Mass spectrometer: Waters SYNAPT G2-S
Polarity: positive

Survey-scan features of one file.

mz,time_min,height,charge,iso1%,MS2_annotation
292.120,1.93,4.7e3,-,-,
126.056,1.93,4.0e3,-,-,
122.025,1.93,4.0e3,-,-,
160.076,1.93,3.8e3,-,-,
194.118,1.93,3.7e3,-,-,
208.097,1.93,3.7e3,-,-,
181.073,1.99,1.4e6,-,-,
188.071,1.99,1.8e5,-,-,
304.175,1.99,1.1e5,-,-,
146.061,1.99,8.2e4,-,-,
260.059,1.99,5.3e4,-,-,
205.097,1.99,3.0e4,-,-,
144.081,1.99,3.0e4,-,-,
118.066,1.99,2.8e4,-,-,
197.093,1.99,2.0e4,-,-,
314.160,1.99,2.0e4,-,-,
237.076,1.99,1.8e4,-,-,
134.061,1.99,1.6e4,-,-,
399.126,1.99,1.4e4,1,23,
196.096,1.99,1.4e4,-,-,
283.129,1.99,1.2e4,-,-,
195.113,1.99,1.1e4,-,-,
218.044,1.99,1.1e4,-,-,
176.107,1.99,1.0e4,-,-,
240.135,1.99,1.0e4,-,-,
136.040,1.99,9.7e3,-,-,
277.117,1.99,8.0e3,-,-,
224.128,1.99,7.2e3,-,-,
196.060,1.99,7.1e3,-,-,
176.071,1.99,6.9e3,-,-,
151.087,1.99,6.9e3,-,-,
344.206,1.99,6.6e3,-,-,
139.039,1.99,6.4e3,-,-,
238.108,1.99,5.8e3,-,-,
210.113,1.99,5.6e3,-,-,
132.081,1.99,5.5e3,-,-,
206.118,1.99,5.3e3,-,-,
179.082,1.99,5.2e3,-,-,
111.045,1.99,5.1e3,-,-,
115.055,1.99,4.4e3,-,-,
198.113,1.99,4.0e3,-,-,
245.099,1.99,3.8e3,-,-,
117.058,1.99,3.7e3,-,-,
366.120,1.99,3.5e3,-,-,
211.058,2.05,3.8e5,-,-,
316.176,2.05,9.8e4,-,-,
162.055,2.05,5.8e4,1,9,
151.039,2.05,5.1e4,-,-,
333.115,2.05,4.4e4,-,-,
143.071,2.05,2.5e4,-,-,
385.146,2.05,1.8e4,-,-,
235.108,2.05,1.2e4,-,-,
163.040,2.05,1.2e4,-,-,
253.117,2.05,1.2e4,-,-,
136.076,2.05,1.1e4,-,-,
567.131,2.05,8.8e3,-,-,
281.150,2.05,8.7e3,-,-,
221.128,2.05,7.8e3,-,-,
123.045,2.05,7.6e3,-,-,
325.126,2.05,7.2e3,-,-,
190.087,2.05,6.7e3,-,-,
255.084,2.05,6.6e3,-,-,
194.081,2.05,6.3e3,-,-,
183.113,2.05,5.4e3,-,-,
295.165,2.05,5.2e3,-,-,
207.066,2.05,4.8e3,-,-,
326.160,2.05,4.4e3,-,-,
439.157,2.05,4.3e3,-,-,
370.113,2.05,4.0e3,-,-,
167.071,2.05,3.8e3,-,-,
264.124,2.05,3.6e3,-,-,
110.061,2.05,3.4e3,-,-,
185.081,2.13,6.1e4,-,-,
317.120,2.13,5.1e4,-,-,
153.055,2.13,1.8e4,-,-,
346.222,2.13,1.0e4,-,-,
193.050,2.13,1.0e4,-,-,
151.076,2.13,9.8e3,-,-,
125.060,2.13,9.5e3,-,-,
327.141,2.13,9.2e3,-,-,
154.087,2.13,8.6e3,-,-,
195.065,2.13,7.9e3,-,-,
116.071,2.13,7.0e3,-,-,
134.097,2.13,5.7e3,-,-,
147.045,2.13,5.7e3,-,-,
261.124,2.13,5.5e3,-,-,
165.055,2.13,5.4e3,-,-,
278.103,2.13,5.1e3,-,-,
133.087,2.13,4.9e3,-,-,
252.086,2.13,4.9e3,-,-,
191.107,2.13,4.5e3,-,-,
427.157,2.13,4.3e3,-,-,
452.156,2.13,3.7e3,-,-,
451.122,2.13,3.5e3,-,-,
177.055,2.19,5.4e4,1,10,
197.129,2.19,4.4e4,-,-,
360.202,2.19,3.7e4,-,-,
393.079,2.19,2.7e4,-,-,
192.066,2.19,2.1e4,-,-,
149.060,2.19,1.1e4,-,-,
145.029,2.19,9.5e3,-,-,
241.105,2.19,7.6e3,-,-,
379.100,2.19,4.5e3,-,-,
425.142,2.19,4.2e3,-,-,
134.061,2.27,1.6e5,-,-,
330.191,2.27,3.7e4,-,-,
395.094,2.27,3.3e4,-,-,
263.103,2.27,2.1e4,-,-,
250.106,2.27,2.0e4,-,-,
219.064,2.27,1.3e4,-,-,
137.060,2.27,1.2e4,-,-,
259.100,2.27,1.1e4,-,-,
163.076,2.27,1.1e4,-,-,
179.071,2.27,1.0e4,-,-,
276.126,2.27,1.0e4,-,-,
180.066,2.27,9.5e3,-,-,
232.098,2.27,9.4e3,-,-,
135.081,2.27,8.2e3,-,-,
181.086,2.27,6.1e3,-,-,
161.097,2.27,3.8e3,-,-,
266.102,2.27,3.7e3,-,-,
130.051,2.33,2.0e6,1,4,
287.100,2.33,1.7e6,-,-,C13H16N2O4 [M+Na]+
265.119,2.33,1.2e6,-,-,C13H16N2O4 [M+H]+
248.092,2.33,3.6e5,-,-,
136.076,2.33,2.8e5,-,-,
129.067,2.33,2.5e5,-,-,
247.108,2.33,2.1e5,-,-,
147.077,2.33,1.3e5,-,-,
219.113,2.33,6.1e4,-,-,
243.134,2.33,5.1e4,-,-,
220.097,2.33,4.5e4,-,-,
263.139,2.33,1.7e4,-,-,
300.180,2.33,8.4e3,-,-,
284.093,2.33,4.7e3,-,-,
266.139,2.33,4.2e3,-,-,
265.116,2.41,7.3e5,-,-,C13H16N2O4 [M+H]+
118.066,2.41,4.3e4,1,8,
340.175,2.41,2.9e4,1,19,
105.034,2.41,2.7e4,-,-,
226.108,2.41,2.5e4,-,-,
202.048,2.41,1.9e4,-,-,
267.122,2.41,1.8e4,-,-,
225.124,2.41,9.6e3,-,-,
164.071,2.41,7.6e3,-,-,
246.074,2.41,7.3e3,-,-,
199.096,2.41,5.3e3,-,-,
397.110,2.41,5.2e3,-,-,
262.107,2.41,5.2e3,-,-,
467.189,2.41,4.3e3,-,-,
549.121,2.41,4.0e3,-,-,
359.131,2.41,3.6e3,-,-,
292.158,2.47,2.3e5,-,-,
130.066,2.47,9.0e4,-,-,
391.100,2.47,2.5e4,1,20,
158.061,2.47,1.8e4,-,-,
326.196,2.47,1.2e4,-,-,
152.071,2.47,1.2e4,-,-,
281.099,2.47,8.2e3,-,-,
342.190,2.47,7.8e3,-,-,
309.131,2.47,7.7e3,-,-,
423.163,2.47,5.6e3,1,28,
323.109,2.47,4.1e3,-,-,
395.131,2.47,4.0e3,-,-,
183.102,2.47,4.0e3,-,-,
165.091,2.47,3.9e3,-,-,
309.083,2.47,3.8e3,-,-,
328.119,2.47,3.4e3,-,-,
283.115,2.53,9.0e4,-,-,
346.222,2.53,1.6e4,-,-,
316.212,2.53,1.4e4,-,-,
441.173,2.53,6.0e3,-,-,
227.126,2.53,3.4e3,-,-,
225.110,2.61,2.0e5,-,-,
239.089,2.61,9.7e4,1,10,
381.117,2.61,4.7e4,-,-,
302.196,2.61,3.8e4,1,18,
135.045,2.61,2.3e4,-,-,
205.086,2.61,1.3e4,-,-,
146.061,2.61,1.2e4,-,-,
149.097,2.61,1.0e4,-,-,
328.176,2.61,8.5e3,-,-,
279.085,2.61,7.5e3,-,-,
276.085,2.61,6.4e3,-,-,
261.072,2.61,6.4e3,-,-,
249.111,2.61,5.4e3,-,-,
247.093,2.61,5.3e3,-,-,
367.136,2.61,5.2e3,-,-,
263.090,2.61,4.7e3,-,-,
167.107,2.61,4.6e3,-,-,
107.086,2.61,3.9e3,-,-,
321.170,2.61,3.8e3,-,-,
371.131,2.61,3.7e3,-,-,
427.193,2.61,3.6e3,-,-,
369.152,2.67,1.4e5,-,-,
130.051,2.67,4.3e4,-,-,
210.111,2.67,1.3e4,-,-,
269.136,2.67,8.7e3,-,-,
193.121,2.67,6.4e3,-,-,
283.107,2.67,5.2e3,-,-,
377.084,2.67,4.9e3,-,-,
355.100,2.67,4.3e3,-,-,
135.117,2.67,4.2e3,-,-,
297.145,2.75,8.6e3,-,-,
387.126,2.75,7.8e3,-,-,
223.095,2.75,6.8e3,1,25,
437.105,2.75,6.3e3,-,-,
211.095,2.75,4.0e3,-,-,
374.085,2.81,2.5e5,-,-,
130.066,2.81,2.0e5,1,9,
176.071,2.81,7.5e4,-,-,
232.986,2.81,2.3e4,-,-,
237.074,2.81,2.3e4,-,-,
199.022,2.81,1.6e4,-,-,
177.128,2.81,1.1e4,-,-,
451.193,2.81,9.9e3,-,-,
105.034,2.81,8.3e3,-,-,
373.146,2.81,8.2e3,-,-,
429.211,2.81,6.5e3,-,-,
103.055,2.81,3.5e3,-,-,
217.159,2.81,3.4e3,-,-,
328.212,2.89,1.6e4,1,24,
230.079,2.89,1.4e4,-,-,
330.227,2.89,1.2e4,1,19,
167.071,2.89,1.1e4,-,-,
148.077,2.89,7.7e3,-,-,
249.074,2.89,6.9e3,-,-,
229.121,2.89,5.7e3,-,-,
307.115,2.89,5.0e3,1,20,
239.126,2.89,4.7e3,-,-,
145.103,2.89,3.7e3,-,-,
383.131,2.95,1.0e4,-,-,
274.106,2.95,4.1e3,-,-,
279.132,3.01,3.5e5,-,-,
257.150,3.01,2.2e5,-,-,
344.207,3.01,6.5e4,1,17,
240.124,3.01,2.7e4,-,-,
130.051,3.01,2.3e4,-,-,
296.150,3.01,2.1e4,-,-,
359.131,3.01,1.8e4,-,-,
147.079,3.01,9.9e3,-,-,
129.067,3.01,8.5e3,-,-,
221.080,3.01,8.4e3,-,-,
262.106,3.01,7.1e3,-,-,
137.061,3.01,5.5e3,-,-,
281.137,3.01,4.9e3,-,-,
224.126,3.09,5.3e4,-,-,
239.090,3.09,2.2e4,-,-,
120.082,3.09,1.3e4,-,-,
316.212,3.09,1.3e4,-,-,
209.080,3.09,7.8e3,-,-,
123.081,3.09,7.7e3,-,-,
265.105,3.09,6.8e3,-,-,
483.147,3.09,5.9e3,-,-,
151.076,3.09,5.7e3,-,-,
666.344,3.09,3.5e3,-,-,
302.143,3.15,1.3e4,-,-,
244.096,3.15,8.2e3,-,-,
388.232,3.15,7.9e3,-,-,
361.147,3.15,7.6e3,-,-,
323.158,3.15,6.6e3,-,-,
207.101,3.15,6.0e3,-,-,
469.168,3.15,4.3e3,-,-,
399.165,3.15,3.8e3,-,-,
191.071,3.23,1.5e5,-,-,
288.085,3.23,3.0e4,-,-,
163.076,3.23,1.5e4,-,-,C10H11O2+
449.178,3.23,1.0e4,-,-,
399.126,3.23,6.6e3,-,-,
311.147,3.23,6.3e3,-,-,
291.132,3.29,2.4e4,-,-,
427.157,3.29,1.5e4,1,21,
463.157,3.29,1.2e4,-,-,
387.162,3.29,5.9e3,-,-,
260.090,3.29,4.3e3,-,-,
407.131,3.29,4.3e3,1,22,
247.133,3.29,3.8e3,-,-,
187.112,3.29,3.4e3,-,-,
345.152,3.37,8.3e4,-,-,
304.212,3.37,4.4e4,-,-,
272.186,3.37,3.3e4,-,-,
330.227,3.37,3.2e4,1,18,
327.105,3.37,4.4e3,-,-,
235.058,3.37,4.1e3,-,-,
130.066,3.37,4.0e3,-,-,
287.146,3.37,3.7e3,-,-,
284.186,3.42,5.2e4,-,-,
337.089,3.42,9.0e3,-,-,
151.039,3.42,5.8e3,-,-,
473.198,3.42,4.7e3,-,-,
277.106,3.42,4.0e3,-,-,
337.162,3.42,3.9e3,1,22,
328.212,3.48,1.3e4,-,-,
462.233,3.48,1.3e4,1,22,
385.146,3.48,1.2e4,1,20,
135.045,3.48,1.0e4,1,13,
332.243,3.48,6.5e3,1,23,
203.071,3.48,6.4e3,-,-,
346.223,3.56,5.1e4,-,-,
225.110,3.62,1.1e4,1,14,
130.050,3.62,8.0e3,-,-,
129.067,3.62,5.1e3,-,-,
354.227,3.62,4.8e3,-,-,
147.078,3.62,3.9e3,-,-,
386.157,3.62,3.7e3,-,-,
170.060,3.70,9.8e4,-,-,
255.121,3.70,6.5e3,-,-,
471.219,3.70,5.6e3,-,-,
115.055,3.70,5.2e3,-,-,
272.186,3.70,5.1e3,-,-,
349.089,3.76,2.6e4,1,18,
304.158,3.76,1.1e4,-,-,
199.022,3.76,5.5e3,-,-,
151.076,3.76,5.3e3,-,-,
130.066,3.76,4.7e3,-,-,
383.131,3.84,2.9e4,-,-,
483.147,3.84,1.5e4,-,-,
267.121,3.84,1.1e4,-,-,
302.196,3.84,1.0e4,1,18,
358.222,3.84,7.5e3,-,-,
207.101,3.84,6.5e3,-,-,
274.201,3.84,5.3e3,-,-,
372.238,3.84,4.9e3,-,-,
209.116,3.84,4.8e3,-,-,
131.050,3.90,2.0e5,-,-,
118.066,3.90,1.5e4,-,-,
269.136,3.90,1.2e4,-,-,
313.162,3.90,9.0e3,-,-,
481.130,3.90,8.2e3,-,-,
263.089,3.90,7.0e3,-,-,
271.152,3.90,6.4e3,1,14,
387.162,3.90,5.7e3,-,-,
225.111,3.90,5.5e3,-,-,
301.162,3.90,4.1e3,-,-,
233.117,3.96,5.9e3,-,-,
425.143,3.96,4.7e3,1,29,
251.126,3.96,4.4e3,-,-,
185.116,3.96,3.7e3,-,-,
137.060,3.96,3.6e3,-,-,
273.076,4.03,1.1e5,1,15,
471.089,4.03,2.9e4,-,-,
153.019,4.03,6.5e3,-,-,
421.147,4.09,4.5e3,-,-,
265.105,4.17,2.7e4,1,15,
199.022,4.17,2.4e4,-,-,
471.182,4.17,6.1e3,-,-,
326.196,4.17,5.4e3,1,25,
303.133,4.17,4.3e3,-,-,
201.956,4.17,3.8e3,-,-,
509.162,4.23,6.7e4,-,-,
333.131,4.23,1.1e4,-,-,
211.094,4.23,9.6e3,-,-,
161.060,4.23,8.3e3,-,-,
409.111,4.23,5.1e3,-,-,
358.222,4.23,4.6e3,-,-,
397.147,4.31,7.0e3,-,-,
130.066,4.37,7.3e4,-,-,
306.137,4.37,7.4e3,-,-,
221.079,4.37,5.0e3,-,-,
409.147,4.37,3.9e3,-,-,
293.147,4.43,5.2e5,1,12,
271.166,4.43,2.4e5,1,12,
130.051,4.43,4.5e4,-,-,
328.212,4.43,2.6e4,1,19,
519.220,4.43,2.5e4,-,-,
129.067,4.43,2.4e4,-,-,
147.077,4.43,2.4e4,-,-,
125.097,4.43,1.8e4,1,9,
315.129,4.43,1.7e4,-,-,
303.195,4.43,1.3e4,-,-,
285.185,4.43,1.2e4,-,-,C19H25O2+
267.121,4.43,9.7e3,-,-,
253.155,4.43,6.9e3,-,-,
265.122,4.43,5.5e3,-,-,
355.173,4.43,4.0e3,-,-,
369.152,4.51,9.8e5,1,14,
311.149,4.51,8.0e4,-,-,C16H23O6+
385.124,4.51,3.1e4,-,-,
135.117,4.51,2.1e4,1,11,
265.143,4.51,2.1e4,-,-,
391.134,4.51,1.7e4,1,18,
107.086,4.51,1.7e4,-,-,
193.121,4.51,1.5e4,-,-,
247.133,4.51,1.2e4,-,-,
153.128,4.51,1.0e4,-,-,
283.154,4.51,9.5e3,-,-,
275.127,4.51,9.2e3,-,-,
431.123,4.51,5.4e3,-,-,
118.066,4.51,4.3e3,-,-,
231.138,4.51,4.2e3,-,-,
301.162,4.51,3.9e3,-,-,
203.070,4.51,3.7e3,-,-,
249.148,4.51,3.6e3,-,-,
105.071,4.51,3.6e3,-,-,
401.086,4.51,3.6e3,-,-,
202.068,4.51,3.5e3,-,-,
229.122,4.51,3.5e3,-,-,
269.136,4.57,4.8e4,-,-,
429.173,4.57,4.5e4,-,-,C18H30NaO10+
351.106,4.57,8.2e3,-,-,
